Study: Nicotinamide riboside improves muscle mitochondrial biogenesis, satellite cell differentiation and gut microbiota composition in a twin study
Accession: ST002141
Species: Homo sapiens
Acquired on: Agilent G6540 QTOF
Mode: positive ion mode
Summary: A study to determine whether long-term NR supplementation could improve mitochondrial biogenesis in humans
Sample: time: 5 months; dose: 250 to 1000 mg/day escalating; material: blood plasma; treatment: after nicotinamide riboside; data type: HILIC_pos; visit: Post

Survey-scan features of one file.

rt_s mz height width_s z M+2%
320 226.045 4.6e3 2 1 -
320 430.161 3.3e3 13 1 -
320 182.081 1.1e5 3 1 1
320 204.062 3.4e4 2 1 -
320 165.055 1.2e4 2 1 -
320 136.076 8.8e3 3 1 -
320 220.037 8.1e3 2 - -
320 123.044 3.1e3 2 - -
321 221.095 1.6e4 3 - -
321 243.077 8.5e3 2 1 -
325 144.102 3.7e3 4 - -
326 383.116 7.2e4 12 1 4
326 205.058 3.2e3 12 - -
326 360.323 7.1e3 17 1 -
328 487.264 2.0e4 2 1 5
328 509.246 5.6e3 2 1 -
329 219.027 1.7e4 13 - -
330 173.092 4.3e3 4 - -
331 198.097 5.7e3 14 - -
332 203.053 2.3e5 12 1 -
332 474.720 2.9e3 6 1 -
332 141.066 1.8e4 3 1 -
333 195.122 3.8e3 74 - -
335 169.986 4.2e3 5 - -
336 104.071 1.0e4 7 1 -
336 126.022 6.3e3 3 - -
339 230.097 2.8e3 4 - -
340 224.128 8.9e3 4 1 -
340 226.951 3.4e3 2 - -
343 122.081 1.2e5 6 1 -
343 104.071 8.7e3 5 - -
345 303.146 1.4e4 2 1 -
346 136.048 2.9e3 3 - -
347 132.077 6.9e5 3 1 -
347 263.147 7.0e4 2 1 2
347 154.059 1.1e4 3 1 -
347 285.128 7.0e3 2 - -
349 212.104 3.4e3 3 - -
350 260.161 3.5e3 2 - -
351 122.081 7.9e4 4 1 -
351 90.055 7.0e4 3 1 -
351 104.071 5.1e3 4 1 -
351 904.467 5.1e3 2 1 18
351 269.161 9.9e3 2 - -
351 217.130 5.8e3 3 1 -
352 189.124 6.9e3 2 - -
353 577.323 3.0e3 3 2 -
354 129.066 8.4e4 2 1 -
354 83.060 2.9e3 3 - -
355 118.061 1.9e4 3 - -
356 147.113 3.0e3 4 - -
359 120.065 1.1e5 3 - -
359 74.060 1.5e4 2 - -
359 102.054 9.2e3 3 - -
359 478.278 3.2e3 2 - -
362 175.108 1.2e4 3 1 -
365 134.081 8.2e3 2 - -
365 605.834 3.4e3 2 2 -
367 76.039 1.5e4 2 - -
370 152.038 3.4e3 3 - -
370 269.125 5.5e3 3 1 -
376 166.053 3.1e3 4 - -
378 455.235 8.4e3 5 2 -
378 909.461 9.1e3 2 1 -
378 191.040 3.2e3 5 - -
378 410.049 2.8e3 4 - -
379 147.077 6.8e5 4 1 1
379 130.050 1.6e5 4 1 1
379 169.058 2.6e4 2 1 -
379 84.044 8.9e3 3 1 -
379 185.033 4.9e3 4 - -
379 101.071 3.9e3 4 - -
379 229.119 3.3e3 6 - -
379 191.114 3.2e3 4 - -
379 342.063 2.8e3 3 - -
379 478.037 2.6e3 4 1 -
381 639.363 5.5e3 4 2 -
382 322.188 2.0e4 3 1 -
382 426.578 6.4e3 4 3 -
382 106.050 5.4e3 3 - -
382 122.081 1.8e4 38 - -
382 188.176 4.3e3 3 - -
384 368.999 4.8e3 20 1 -
385 258.110 2.9e4 3 - -
385 133.061 2.9e4 3 1 -
385 715.008 3.4e3 10 - -
385 479.069 2.9e3 3 - -
386 714.001 2.8e3 9 - -
386 87.055 2.6e3 3 - -
386 1061.016 2.6e3 8 1 -
386 293.099 1.4e5 4 1 3
386 347.017 3.2e4 7 1 -
386 315.080 1.5e4 6 1 -
386 1038.028 7.0e3 6 1 34
386 160.061 3.8e3 4 - -
386 1437.956 2.5e3 4 1 34
387 693.026 1.1e4 7 1 9
387 692.019 9.4e3 7 - -
387 1037.023 4.4e3 6 - -
387 346.010 1.3e4 8 - -
387 147.113 7.1e3 5 1 -
387 691.020 3.0e3 7 - -
389 170.093 7.6e4 5 1 -
389 124.087 6.2e3 5 - -
392 148.060 8.7e3 3 - -
392 198.086 2.8e3 4 - -
393 176.103 1.3e5 3 1 1
393 159.076 3.0e4 3 1 -
393 522.111 4.7e3 3 1 -
393 288.203 5.8e3 3 - -
393 219.098 3.6e3 4 - -
395 203.150 1.9e4 3 1 -
395 103.955 2.5e3 79 - -
398 563.332 6.9e3 3 2 -
404 217.082 1.3e4 3 1 -
406 655.374 8.4e3 2 2 -
411 471.271 3.4e3 2 2 -
412 338.183 3.1e3 3 - -
414 683.886 5.0e3 4 2 -
414 465.246 3.6e3 3 - -
416 530.789 4.7e3 6 2 -
417 189.160 4.5e3 4 1 -
419 227.114 1.3e4 3 1 -
419 156.077 2.2e5 5 1 1
419 110.071 1.2e4 5 1 -
419 178.059 5.3e3 4 - -
420 161.129 4.7e3 2 1 -
422 189.135 4.2e3 3 1 -
424 170.093 1.3e5 4 1 1
426 355.702 2.9e3 3 - -
428 197.102 2.5e3 4 - -
429 175.119 2.0e5 3 1 1
429 349.231 3.6e3 2 - -
437 147.113 1.4e5 3 1 -
437 130.086 1.9e4 3 1 -
438 84.081 2.6e3 2 - -
441 133.097 3.8e4 3 1 -
441 116.071 9.8e3 3 1 -
441 115.086 4.8e3 4 - -
456 151.035 5.5e3 5 - -
461 349.018 4.9e3 3 1 32
475 241.032 2.6e3 4 - -
477 293.099 1.0e4 3 1 -
477 263.087 2.5e3 4 - -
488 214.918 3.6e3 6 - -
489 125.986 6.8e3 9 - -
489 255.945 5.2e3 6 - -
489 167.013 7.8e3 10 1 -
504 420.006 2.8e3 4 1 -
635 391.284 7.3e3 150 - -
636 192.139 3.5e3 122 - -
637 194.118 5.2e3 286 - -
637 436.342 3.1e3 69 - -
640 195.123 6.2e3 39 - -
642 663.454 7.2e3 4 1 16
662 604.384 3.3e3 22 - -
746 604.384 2.8e3 2 - -
